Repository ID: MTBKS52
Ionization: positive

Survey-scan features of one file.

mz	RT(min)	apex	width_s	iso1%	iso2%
611.616	15.99	2.2e1	4	-	-
645.602	15.99	2.2e1	5	-	-
557.577	15.99	2.1e1	5	-	-
506.478	15.99	2.1e1	7	-	-
706.727	15.99	2.0e1	4	-	-
726.684	15.99	1.2e1	2	-	-
556.460	15.99	1.0e1	5	-	-
539.536	16.00	3.0e1	18	-	-
600.418	16.00	2.9e1	3	55	-
528.552	16.00	2.2e1	11	-	-
556.589	16.00	2.1e1	5	-	-
484.386	16.00	1.5e1	7	-	-
170.095	16.00	1.3e1	3	-	-
553.559	16.01	3.0e1	5	-	-
599.419	16.01	2.5e1	4	-	-
572.509	16.01	2.3e1	6	-	-
485.489	16.01	1.3e1	5	-	-
582.600	16.02	4.7e1	5	-	-
357.261	16.02	3.1e1	5	-	-
647.633	16.02	2.8e1	5	-	-
710.651	16.02	2.2e1	6	-	-
677.681	16.02	2.1e1	9	-	-
633.424	16.02	1.8e1	4	-	-
136.023	16.02	1.7e1	3	-	-
112.087	16.02	1.5e1	4	-	-
660.642	16.02	5.2e1	16	-	-
658.622	16.02	4.3e1	4	-	-
496.489	16.02	4.1e1	8	-	-
522.509	16.02	4.1e1	8	-	-
663.650	16.02	2.4e1	9	-	-
401.285	16.02	2.2e1	6	-	-
517.441	16.02	1.2e1	6	-	-
538.539	16.03	4.9e1	4	-	-
146.985	16.03	3.3e1	29	-	-
559.489	16.03	1.8e1	4	-	-
691.509	16.03	1.7e1	4	-	-
105.957	16.03	1.3e1	6	-	-
937.590	16.03	1.1e1	3	-	-
577.396	16.03	9.4e0	3	-	-
616.576	16.04	5.1e1	12	-	-
596.603	16.04	5.0e1	8	-	-
367.287	16.04	4.3e1	3	-	-
651.658	16.04	2.7e1	5	-	-
718.710	16.04	2.3e1	9	-	-
484.484	16.04	2.2e1	10	-	-
660.480	16.04	1.6e1	4	-	-
470.478	16.04	1.5e1	4	-	-
551.526	16.05	3.3e1	10	-	-
696.641	16.05	2.5e1	4	-	-
615.562	16.05	2.5e1	5	-	-
680.707	16.05	2.4e1	6	-	-
142.994	16.05	1.7e1	7	-	-
478.435	16.05	1.5e1	7	-	-
136.026	16.05	1.3e1	8	-	-
646.630	16.06	4.8e1	25	-	-
577.554	16.06	3.7e1	15	-	-
548.511	16.06	3.7e1	7	-	-
673.639	16.06	2.1e1	10	-	-
561.516	16.06	2.1e1	3	-	-
597.628	16.06	2.0e1	4	-	-
535.507	16.06	1.9e1	4	-	-
625.642	16.06	1.9e1	5	-	-
722.749	16.06	1.0e1	3	-	-
650.664	16.07	5.0e1	6	-	-
621.615	16.07	4.1e1	10	-	-
553.546	16.07	3.8e1	6	-	-
575.522	16.07	3.7e1	8	-	-
683.637	16.07	2.0e1	5	-	-
928.246	16.07	1.4e1	8	-	-
149.027	16.07	1.1e1	7	-	-
732.578	16.07	9.1e0	4	-	-
182.969	16.08	3.6e1	9	-	-
546.504	16.08	3.1e1	9	-	-
533.491	16.08	2.3e1	5	-	-
401.295	16.08	1.9e1	5	-	-
468.454	16.08	1.1e1	3	-	-
674.656	16.08	4.3e1	11	-	-
542.562	16.08	2.2e1	8	-	-
112.091	16.08	1.4e1	5	-	-
393.301	16.08	1.1e1	5	-	-
591.566	16.09	3.7e1	6	-	-
649.635	16.09	3.4e1	4	-	-
600.550	16.09	3.3e1	7	-	-
647.629	16.09	3.2e1	10	-	-
284.296	16.09	3.0e1	8	-	-
407.331	16.09	1.9e1	4	-	-
341.269	16.09	1.7e1	6	-	-
507.466	16.09	1.5e1	6	-	-
491.421	16.09	9.6e0	4	-	-
603.564	16.10	3.8e1	7	-	-
656.605	16.10	3.2e1	9	-	-
617.575	16.10	3.2e1	3	-	-
702.678	16.10	2.6e1	8	-	-
100.013	16.10	2.4e1	6	-	-
587.538	16.10	1.9e1	5	-	-
658.518	16.10	1.8e1	3	-	-
327.254	16.10	1.6e1	10	-	-
504.451	16.10	1.3e1	4	-	-
614.562	16.11	3.5e1	6	-	-
182.964	16.11	3.0e1	7	-	-
676.681	16.11	2.9e1	5	-	-
659.623	16.11	2.7e1	15	-	-
657.598	16.11	2.6e1	5	-	-
570.591	16.11	2.6e1	5	-	-
586.526	16.11	2.5e1	3	-	-
535.499	16.11	2.4e1	14	-	-
371.278	16.11	1.5e1	4	-	-
492.448	16.11	1.4e1	4	-	-
579.564	16.12	4.7e1	26	-	-
630.599	16.12	4.6e1	26	-	-
662.656	16.12	4.5e1	14	-	-
548.519	16.12	3.8e1	4	-	-
313.246	16.12	3.0e1	7	-	-
684.630	16.12	2.7e1	7	-	-
284.916	16.12	1.9e1	4	-	-
653.675	16.12	1.9e1	4	-	-
695.634	16.12	1.8e1	4	-	-
536.522	16.13	4.9e1	10	-	-
526.534	16.13	4.0e1	41	-	-
678.690	16.13	3.7e1	5	-	-
560.514	16.13	3.5e1	5	-	-
146.983	16.13	3.4e1	8	-	-
575.540	16.13	2.7e1	9	-	-
687.632	16.13	2.1e1	5	-	-
284.304	16.13	1.6e1	4	-	-
217.113	16.13	1.5e1	3	-	-
705.713	16.13	1.4e1	5	-	-
667.681	16.13	1.3e1	4	-	-
545.476	16.13	1.3e1	4	-	-
165.996	16.13	9.1e0	7	-	-
663.653	16.13	3.5e1	4	-	-
572.508	16.13	2.9e1	4	-	-
547.492	16.13	2.1e1	7	-	-
559.497	16.13	2.0e1	4	-	-
715.203	16.13	1.9e1	8	-	-
494.475	16.13	1.8e1	8	-	-
728.701	16.13	1.5e1	4	-	-
660.642	16.14	4.7e1	9	-	-
522.500	16.14	3.8e1	7	-	-
642.598	16.14	3.3e1	5	-	-
141.987	16.14	3.0e1	5	-	-
706.712	16.14	2.6e1	11	-	-
629.574	16.14	2.6e1	11	-	-
663.478	16.14	2.1e1	7	-	-
694.726	16.14	1.9e1	5	-	-
479.421	16.14	1.2e1	6	-	-
670.617	16.15	3.4e1	6	-	-
601.550	16.15	3.4e1	6	-	-
652.677	16.15	3.2e1	6	-	-
182.194	16.15	3.1e1	43	-	-
140.996	16.15	2.7e1	4	-	-
102.129	16.15	2.0e1	10	-	-
528.557	16.15	1.7e1	4	-	-
480.459	16.15	1.6e1	8	-	-
486.502	16.15	1.2e1	8	-	-
228.202	16.15	1.1e1	5	-	-
750.536	16.15	1.1e1	4	-	-
636.633	16.16	4.8e1	3	-	-
103.959	16.16	2.9e1	37	-	-
586.539	16.16	2.6e1	4	-	-
407.338	16.16	2.1e1	5	-	-
612.547	16.16	1.7e1	5	-	-
105.958	16.16	1.2e1	4	-	-
646.615	16.17	5.1e1	5	-	-
593.579	16.17	4.5e1	4	-	-
617.585	16.17	3.9e1	6	-	-
534.511	16.17	3.4e1	8	-	-
663.663	16.17	2.9e1	6	-	-
558.502	16.17	2.4e1	7	-	-
728.721	16.17	1.7e1	3	-	-
341.277	16.17	1.5e1	6	-	-
112.087	16.17	1.4e1	4	-	-
484.488	16.17	1.4e1	5	-	-
124.092	16.17	1.4e1	9	-	-
540.548	16.18	4.3e1	10	-	-
595.595	16.18	4.0e1	20	-	-
600.544	16.18	3.0e1	7	-	-
718.707	16.18	3.0e1	7	-	-
688.676	16.18	2.9e1	3	-	-
744.719	16.18	1.7e1	6	-	-
147.938	16.18	1.2e1	4	-	-
660.498	16.18	1.1e1	4	-	-
538.528	16.19	4.9e1	4	-	-
560.525	16.19	3.6e1	3	-	-
549.507	16.19	3.6e1	5	-	-
603.576	16.19	3.1e1	4	-	-
401.286	16.19	2.9e1	4	-	-
223.989	16.19	2.5e1	4	-	-
703.701	16.19	1.9e1	3	-	-
697.626	16.19	1.7e1	5	-	-
710.642	16.19	1.6e1	3	-	-
484.496	16.19	1.4e1	6	-	-
513.523	16.19	1.2e1	8	-	-
596.604	16.19	4.8e1	8	-	-
567.565	16.19	4.5e1	6	-	-
584.611	16.19	2.8e1	3	-	-
700.687	16.19	2.2e1	4	-	-
141.003	16.19	2.2e1	4	-	-
714.692	16.19	1.7e1	3	-	-
518.460	16.19	1.7e1	3	-	-
102.080	16.19	1.6e1	3	-	-
415.305	16.19	1.5e1	8	-	-
641.559	16.19	1.2e1	3	-	-
609.619	16.20	3.9e1	8	-	-
686.649	16.20	3.0e1	3	-	-
612.656	16.20	2.3e1	4	-	-
284.301	16.20	2.2e1	3	-	-
570.604	16.20	2.2e1	6	-	-
250.180	16.20	2.0e1	8	-	-
665.435	16.20	1.8e1	6	-	-
273.170	16.20	1.4e1	4	-	-
588.554	16.21	3.9e1	7	-	-
528.426	16.21	2.0e1	4	-	-
584.497	16.21	1.9e1	5	-	-
689.678	16.21	1.7e1	5	-	-
746.574	16.21	1.6e1	5	-	-
500.519	16.21	1.5e1	8	-	-
101.511	16.21	9.1e0	8	-	-
662.649	16.22	4.8e1	5	-	-
553.550	16.22	3.8e1	19	-	-
637.640	16.22	2.9e1	4	-	-
645.616	16.22	2.9e1	8	-	-
186.986	16.22	2.6e1	6	-	-
651.651	16.22	2.5e1	7	-	-
704.710	16.22	2.3e1	3	-	-
528.544	16.22	1.9e1	4	-	-
681.721	16.22	1.5e1	6	-	-
492.459	16.22	1.5e1	5	-	-
581.589	16.23	4.1e1	10	-	-
146.985	16.23	3.9e1	25	-	-
548.511	16.23	3.7e1	7	-	-
623.624	16.23	3.4e1	10	-	-
546.500	16.23	2.4e1	4	-	-
521.484	16.23	2.0e1	5	-	-
677.671	16.23	2.0e1	3	-	-
524.526	16.24	4.1e1	3	-	-
672.636	16.24	3.4e1	14	-	-
702.697	16.24	2.5e1	8	-	-
509.494	16.24	1.7e1	5	-	-
658.618	16.24	4.0e1	4	-	-
496.480	16.24	3.1e1	8	-	-
336.322	16.24	2.6e1	3	-	-
665.677	16.24	2.4e1	8	-	-
443.328	16.24	2.3e1	7	-	-
506.478	16.24	2.2e1	3	-	-
599.525	16.24	1.8e1	4	-	-
543.456	16.24	1.5e1	4	-	-
143.962	16.25	3.7e1	5	-	-
589.549	16.25	3.4e1	12	-	-
591.563	16.25	3.3e1	6	-	-
716.705	16.25	2.7e1	5	-	-
718.695	16.25	2.4e1	5	-	-
669.614	16.25	2.2e1	10	-	-
217.110	16.25	1.8e1	8	-	-
223.994	16.25	1.8e1	7	-	-
434.329	16.25	1.7e1	7	-	-
619.439	16.25	1.5e1	5	-	-
170.099	16.25	1.1e1	4	-	-
554.567	16.26	4.8e1	4	-	-
635.613	16.26	3.6e1	7	-	-
581.574	16.26	3.5e1	7	-	-
313.240	16.26	3.1e1	10	-	-
511.498	16.26	2.3e1	4	-	-
541.551	16.26	1.7e1	5	-	-
500.510	16.26	1.2e1	3	-	-
129.989	16.26	1.1e1	5	-	-
406.329	16.27	3.7e1	9	-	-
603.560	16.27	3.1e1	5	-	-
670.629	16.27	3.1e1	6	-	-
445.315	16.27	2.9e1	5	-	-
684.633	16.27	2.9e1	4	-	-
546.506	16.27	2.9e1	4	-	-
525.515	16.27	2.6e1	3	-	-
549.526	16.27	2.5e1	6	-	-
355.281	16.27	1.4e1	4	-	-
717.684	16.27	1.4e1	7	-	-
716.191	16.27	1.3e1	7	-	-
569.580	16.28	3.1e1	10	-	-
702.686	16.28	2.9e1	3	-	-
927.255	16.28	1.8e1	7	-	-
563.531	16.29	4.0e1	17	-	-
579.565	16.29	3.6e1	8	-	-
633.618	16.29	3.3e1	13	-	-
661.638	16.29	3.1e1	6	-	-
587.524	16.29	1.9e1	3	-	-
563.383	16.29	1.1e1	7	-	-
621.600	16.30	4.1e1	7	-	-
588.552	16.30	3.4e1	4	-	-
692.694	16.30	3.3e1	13	-	-
601.545	16.30	3.1e1	14	-	-
496.489	16.30	2.8e1	6	-	-
547.504	16.30	2.2e1	5	-	-
102.094	16.30	1.6e1	4	-	-
616.581	16.30	4.9e1	23	-	-
357.269	16.30	3.3e1	11	-	-
560.526	16.30	3.0e1	5	-	-
401.286	16.30	2.8e1	6	-	-
112.086	16.30	1.7e1	9	-	-
339.338	16.30	1.7e1	4	-	-
391.286	16.30	1.6e1	6	-	-
245.884	16.30	1.1e1	5	-	-
449.375	16.30	1.1e1	4	-	-
550.533	16.31	5.2e1	9	-	-
647.620	16.31	3.5e1	8	-	-
674.670	16.31	3.2e1	3	-	-
613.552	16.31	1.9e1	4	-	-
284.910	16.31	1.5e1	4	-	-
524.516	16.32	4.7e1	6	-	-
536.522	16.32	4.2e1	12	-	-
551.524	16.32	3.4e1	5	-	-
663.666	16.32	2.5e1	3	-	-
555.563	16.32	2.4e1	8	-	-
504.452	16.32	1.8e1	2	-	-
685.636	16.32	1.6e1	9	-	-
715.202	16.32	1.5e1	5	-	-
568.574	16.33	5.2e1	5	-	-
617.575	16.33	4.7e1	6	-	-
536.513	16.33	3.9e1	10	-	-
534.502	16.33	3.6e1	18	-	-
628.564	16.33	3.3e1	4	-	-
707.499	16.33	1.4e1	4	-	-
336.336	16.33	1.3e1	6	-	-
664.662	16.34	5.1e1	2	-	-
406.338	16.34	4.6e1	8	-	-
597.621	16.34	2.5e1	18	-	-
626.554	16.34	2.2e1	4	-	-
484.392	16.34	1.7e1	4	-	-
484.496	16.34	1.6e1	5	-	-
139.993	16.35	3.7e1	9	-	-
581.584	16.35	3.7e1	14	-	-
561.517	16.35	2.6e1	9	-	-
573.512	16.35	2.1e1	5	-	-
657.610	16.35	2.0e1	7	-	-
468.456	16.35	1.9e1	5	-	-
466.429	16.35	1.2e1	3	-	-
648.642	16.35	5.1e1	10	-	-
565.545	16.35	4.1e1	10	-	-
635.619	16.35	4.0e1	8	-	-
551.535	16.35	3.3e1	5	-	-
704.687	16.35	2.8e1	5	-	-
698.653	16.35	2.3e1	11	-	-
170.102	16.35	1.7e1	4	-	-
436.386	16.35	1.5e1	5	-	-
748.556	16.35	1.0e1	5	-	-
682.734	16.35	9.8e0	5	-	-
690.683	16.36	4.1e1	5	-	-
666.691	16.36	3.1e1	5	-	-
243.886	16.36	2.5e1	8	-	-
380.337	16.36	1.2e1	6	-	-
554.572	16.37	4.8e1	6	39	-
638.667	16.37	3.3e1	5	-	-
401.292	16.37	3.2e1	8	-	-
600.535	16.37	3.0e1	5	-	-
708.647	16.37	2.4e1	3	-	-
669.619	16.37	2.1e1	7	-	-
557.479	16.37	1.6e1	4	-	-
100.013	16.37	1.1e1	4	-	-
663.650	16.38	3.1e1	4	-	-
501.397	16.38	1.7e1	5	-	-
136.026	16.38	1.7e1	12	-	-
881.611	16.38	1.5e1	4	-	-
149.024	16.38	1.3e1	10	-	-
650.650	16.39	4.8e1	3	-	-
609.612	16.39	3.6e1	4	-	-
567.563	16.39	3.1e1	8	-	-
700.650	16.39	3.1e1	5	-	-
706.697	16.39	3.0e1	8	-	-
547.490	16.39	1.9e1	7	-	-
339.352	16.39	1.8e1	3	-	-
335.286	16.39	1.3e1	5	-	-
471.341	16.39	1.1e1	5	-	-
660.643	16.40	4.3e1	11	-	-
565.553	16.40	3.6e1	6	-	-
103.956	16.40	2.3e1	9	-	-
528.423	16.40	2.3e1	5	-	-
217.109	16.40	2.2e1	9	-	-
129.989	16.40	1.3e1	3	-	-
560.516	16.41	3.9e1	25	-	-
385.294	16.41	2.6e1	3	-	-
663.458	16.41	2.5e1	3	-	-
572.523	16.41	1.9e1	5	-	-
747.570	16.41	1.7e1	5	-	-
250.184	16.41	1.2e1	8	-	-
593.587	16.41	4.0e1	6	-	-
524.511	16.41	2.6e1	3	-	-
429.318	16.41	2.4e1	10	-	-
484.484	16.41	2.1e1	8	-	-
542.561	16.41	2.1e1	7	-	-
832.631	16.41	1.9e1	4	-	-
498.505	16.41	1.9e1	3	-	-
170.098	16.41	1.4e1	6	-	-
495.468	16.41	1.3e1	6	-	-
595.603	16.42	3.4e1	4	-	-
522.509	16.42	3.2e1	6	-	-
441.355	16.42	2.7e1	10	-	-
518.462	16.42	1.9e1	7	-	-
722.751	16.42	1.3e1	5	-	-
646.626	16.43	5.2e1	19	-	-
548.521	16.43	3.7e1	12	-	-
623.628	16.43	3.6e1	6	-	-
